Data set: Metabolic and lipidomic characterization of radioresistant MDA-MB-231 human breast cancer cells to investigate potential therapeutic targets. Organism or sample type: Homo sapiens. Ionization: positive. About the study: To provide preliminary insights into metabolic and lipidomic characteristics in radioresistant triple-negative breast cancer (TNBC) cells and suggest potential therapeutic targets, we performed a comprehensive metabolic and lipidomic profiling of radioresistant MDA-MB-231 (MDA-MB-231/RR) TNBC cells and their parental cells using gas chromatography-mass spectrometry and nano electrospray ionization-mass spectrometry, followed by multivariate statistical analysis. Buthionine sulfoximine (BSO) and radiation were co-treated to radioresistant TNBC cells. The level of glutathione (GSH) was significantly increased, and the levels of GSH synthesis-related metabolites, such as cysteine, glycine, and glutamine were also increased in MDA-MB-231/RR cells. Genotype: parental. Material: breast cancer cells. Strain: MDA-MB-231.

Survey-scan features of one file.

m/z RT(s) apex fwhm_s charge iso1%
894.8 89 1.8e4 4 - -
821.6 89 1.8e4 2 - -
562.6 90 2.8e4 2 - -
756.5 90 2.3e4 5 1 52
718.7 90 2.3e4 2 - -
775.5 90 2.0e4 5 - -
1157.2 90 1.7e4 1 - -
733.4 90 3.2e4 6 - -
609.7 90 2.4e4 11 - -
758.0 90 2.3e4 2 - -
706.1 90 2.1e4 1 - -
584.7 90 2.0e4 4 - -
671.2 90 1.9e4 2 - -
627.1 90 1.7e4 7 - -
733.7 90 3.4e4 2 - -
609.2 90 2.4e4 3 - -
985.7 90 2.4e4 3 - -
522.6 90 2.0e4 5 1 51
592.3 90 1.9e4 2 - -
797.5 90 2.3e4 4 - -
684.2 90 2.0e4 5 1 59
808.1 90 1.8e4 3 - -
585.3 90 2.9e4 4 1 43
944.0 90 2.1e4 7 - -
707.5 90 1.9e4 9 - -
826.0 90 1.8e4 2 1 73
564.2 90 2.4e4 1 - -
833.5 90 2.3e4 6 - -
840.8 90 1.8e4 14 - -
677.1 90 1.7e4 4 - -
812.8 90 1.7e4 2 - -
578.6 90 3.6e4 10 - -
577.0 90 3.1e4 3 - -
810.8 90 2.3e4 3 - -
721.0 90 2.3e4 1 - -
704.4 90 2.0e4 9 1 61
522.8 90 1.8e4 9 - -
590.8 90 1.8e4 7 - -
759.4 91 3.5e4 10 - -
1168.8 91 1.9e4 1 - -
